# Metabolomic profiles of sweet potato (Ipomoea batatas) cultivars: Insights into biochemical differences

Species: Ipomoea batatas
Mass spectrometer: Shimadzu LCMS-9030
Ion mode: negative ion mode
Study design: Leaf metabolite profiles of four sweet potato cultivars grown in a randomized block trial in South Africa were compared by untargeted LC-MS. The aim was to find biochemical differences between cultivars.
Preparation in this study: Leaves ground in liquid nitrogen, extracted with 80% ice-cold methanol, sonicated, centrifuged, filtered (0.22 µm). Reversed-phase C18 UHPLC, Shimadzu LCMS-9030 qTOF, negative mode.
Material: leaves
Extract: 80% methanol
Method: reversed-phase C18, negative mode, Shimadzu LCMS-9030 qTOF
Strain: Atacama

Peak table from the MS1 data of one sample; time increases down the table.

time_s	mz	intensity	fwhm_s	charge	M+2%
266	495.2500	9.8e2	2	-	-
266	547.2201	9.7e2	5	-	-
267	549.2355	2.9e3	10	-	-
267	931.2707	1.0e3	6	-	-
267	524.2806	1.0e3	5	-	-
267	287.0859	1.1e3	7	-	-
267	574.3244	1.5e3	5	-	-
267	789.3009	1.3e3	13	1	-
267	555.1859	9.6e2	6	-	-
267	425.1282	3.7e3	5	-	-
267	577.2814	3.4e3	6	-	-
267	619.2786	1.5e3	11	1	-
267	550.2387	1.1e3	8	-	-
267	401.0886	1.0e3	4	-	-
267	319.1223	1.6e3	5	-	-
267	367.1801	1.3e3	5	-	-
267	580.2859	1.0e3	8	-	-
268	509.1804	1.0e3	3	-	-
268	523.2774	3.5e3	5	-	-
268	415.2708	1.1e3	5	-	-
268	541.1917	1.0e3	5	-	-
269	575.2600	1.4e3	3	-	-
269	916.3449	1.0e3	4	1	-
269	639.2336	9.9e2	6	-	-
269	575.2512	1.4e3	3	-	-
269	571.1806	1.2e3	5	-	-
269	749.3437	1.0e3	5	-	-
269	685.2892	3.9e3	4	1	-
269	839.0593	2.7e3	5	1	28
269	583.2168	1.7e3	12	-	-
269	357.0617	1.2e3	5	-	-
269	677.2837	1.1e3	14	-	-
269	581.2264	1.5e3	4	-	-
269	423.1886	1.5e3	2	-	-
269	871.4562	1.4e3	5	-	-
269	459.2601	1.1e3	5	-	-
269	413.0886	2.9e3	5	-	-
269	567.2224	1.2e3	9	-	-
270	313.0721	1.4e3	10	-	-
270	671.2676	1.2e3	1	-	-
270	481.0932	1.1e3	6	-	-
270	561.2743	1.6e3	5	-	-
270	627.2606	1.2e3	6	2	-
270	509.2391	1.0e3	5	-	-
270	423.1836	1.2e3	3	-	-
270	482.9981	1.1e3	14	-	-
271	387.1049	1.4e3	6	-	-
271	517.2119	1.2e3	5	-	-
271	507.2717	9.6e2	4	-	-
271	419.2290	1.8e3	4	1	-
271	591.3029	1.0e3	8	-	-
271	553.2287	2.0e3	10	-	-
271	511.9641	1.5e3	11	-	-
271	675.2688	1.2e3	8	-	-
271	643.2767	1.2e3	6	-	-
271	446.2476	1.4e3	6	-	-
271	875.4144	9.6e2	6	-	-
271	415.0112	1.5e3	7	-	-
271	506.1582	1.2e3	5	-	-
272	491.2867	1.5e3	5	-	-
272	453.2269	1.4e3	6	-	-
272	437.2159	1.1e3	2	-	-
272	593.2254	2.8e3	8	-	-
272	449.2764	1.6e3	5	-	-
272	697.3399	9.8e2	2	-	-
272	445.2449	4.0e3	8	-	-
272	403.1779	2.2e3	4	-	-
272	422.0739	2.1e3	5	-	-
272	396.0241	1.4e3	4	-	-
272	512.9612	1.0e3	7	-	-
272	601.2298	1.0e3	2	-	-
272	813.2627	9.7e2	4	-	-
272	537.1999	1.3e3	10	-	-
273	919.4417	1.5e3	5	1	-
273	435.2156	1.4e3	9	-	-
273	577.2658	1.3e3	2	-	-
273	594.2293	1.1e3	7	-	-
273	227.1292	1.3e3	5	-	-
273	387.1014	9.9e2	2	-	-
273	193.0872	2.9e3	5	-	-
273	461.0169	2.1e3	8	-	-
273	496.9478	1.9e3	47	-	-
274	714.4772	9.9e2	14	-	-
274	481.2031	2.5e3	6	-	-
274	328.2214	1.4e3	6	-	-
274	659.2733	9.7e2	9	-	-
274	513.0087	1.1e3	3	-	-
274	395.2052	9.8e2	5	-	-
274	485.2402	3.1e3	9	1	-
275	479.2033	2.1e3	6	1	-
275	598.2814	2.2e3	5	1	-
275	661.2515	1.9e3	6	1	-
275	251.0937	9.6e2	6	-	-
275	649.2820	1.4e3	11	-	-
276	587.3083	1.9e3	6	1	-
276	543.3183	1.0e3	5	-	-
276	395.0091	3.7e3	5	-	-
276	753.3571	1.4e3	10	-	-
277	603.2824	3.1e3	16	-	-
278	579.2522	1.1e3	7	-	-
278	751.3421	1.1e3	9	-	-
278	547.3131	1.6e3	5	-	-
278	677.2483	9.8e2	6	-	-
279	537.2845	1.8e3	6	-	-
279	577.2832	1.7e3	8	-	-
279	561.2719	1.7e3	20	-	-
279	575.2520	1.4e3	6	-	-
279	839.1858	1.0e3	13	-	-
279	592.2495	2.6e3	5	1	-
279	358.0726	2.2e3	5	-	-
279	604.2861	1.3e3	10	-	-
279	509.2594	1.1e3	6	-	-
279	733.2119	9.9e2	3	-	-
280	713.3628	2.8e3	5	-	-
280	659.2333	1.3e3	5	-	-
280	213.1498	1.3e3	5	-	-
280	593.2421	1.0e3	2	-	-
280	321.1377	2.3e3	6	1	-
280	338.0150	1.0e3	6	-	-
281	875.4155	1.5e3	7	1	-
281	714.3651	1.0e3	6	-	-
281	645.2572	1.8e3	19	-	-
281	581.2662	1.2e3	3	-	-
283	519.2248	2.5e3	7	-	-
283	919.4416	3.7e3	5	1	21
283	329.2337	2.0e3	7	-	-
283	757.3877	1.4e3	5	1	-
283	538.1060	1.0e3	30	-	-
284	442.1918	1.0e3	6	-	-
285	685.2811	9.6e2	5	-	-
285	223.1105	2.0e3	6	-	-
285	705.2551	1.7e3	4	-	-
285	520.2275	1.1e3	6	-	-
285	749.2454	1.5e3	6	-	-
285	729.2694	1.8e3	5	-	-
286	565.2698	1.8e3	6	-	-
286	684.2770	2.8e3	5	-	-
286	731.3276	1.1e3	5	-	-
286	525.2718	1.2e3	5	-	-
286	750.2506	9.8e2	3	-	-
286	641.2628	1.9e3	5	1	-
286	947.4366	1.1e3	5	-	-
287	575.2148	1.0e3	9	-	-
287	592.3069	9.9e2	9	-	-
287	583.2736	9.7e2	8	-	-
287	565.2698	1.8e3	6	-	-
287	629.2272	1.1e3	6	-	-
288	581.2714	2.3e3	10	1	-
288	589.2878	1.9e3	4	-	-
288	591.3031	2.2e3	10	-	-
288	579.2600	1.9e3	7	-	-
289	208.1421	1.2e3	5	-	-
289	569.2568	9.9e2	4	-	-
289	567.2593	2.3e3	5	-	-
289	417.1830	1.3e3	6	-	-
289	619.2629	3.0e3	5	2	-
289	577.2879	2.7e3	6	1	-
289	477.2150	1.4e3	9	-	-
289	539.2147	1.8e3	6	1	-
289	720.2649	1.0e3	6	-	-
290	571.4000	1.2e3	5	-	-
290	488.9810	1.4e3	6	-	-
291	285.2073	1.1e3	4	-	-
291	239.1290	1.6e3	5	-	-
292	294.1793	3.1e3	5	-	-
293	287.2229	1.7e3	5	-	-
293	361.1638	1.8e3	6	-	-
293	711.2691	1.3e3	5	1	-
293	755.2585	1.0e3	4	-	-
294	221.1546	1.1e3	5	-	-
294	329.1529	1.3e3	5	-	-
295	236.1055	1.7e3	5	-	-
296	503.0995	1.3e3	6	1	-
296	309.1711	1.0e3	8	-	-
298	477.2255	1.1e3	6	-	-
298	613.0973	9.8e2	13	-	-
298	553.2279	3.1e3	6	-	-
298	584.2201	1.3e3	6	-	-
299	567.2224	2.9e3	6	1	-
299	194.0823	1.4e3	5	-	-
300	621.2154	1.5e3	6	-	-
300	889.4306	1.2e3	5	-	-
300	554.2317	1.2e3	5	-	-
300	489.2615	2.2e3	6	-	-
300	543.1993	1.1e3	6	-	-
301	168.8361	1.3e3	38	-	-
301	417.1923	2.0e3	6	-	-
302	494.2248	1.4e3	7	-	-
302	509.2380	1.1e3	6	-	-
303	727.2431	1.3e3	6	-	-
304	571.3134	1.8e3	9	-	-
304	737.3619	2.9e3	11	1	-
304	435.2165	2.1e3	7	-	-
304	437.2145	1.1e3	4	-	-
304	593.2652	3.7e3	8	-	-
305	727.3327	1.4e3	11	-	-
305	691.3559	9.8e2	10	-	-
306	573.3289	1.9e3	6	-	-
307	594.2686	1.1e3	10	-	-
309	647.2723	3.7e3	6	1	-
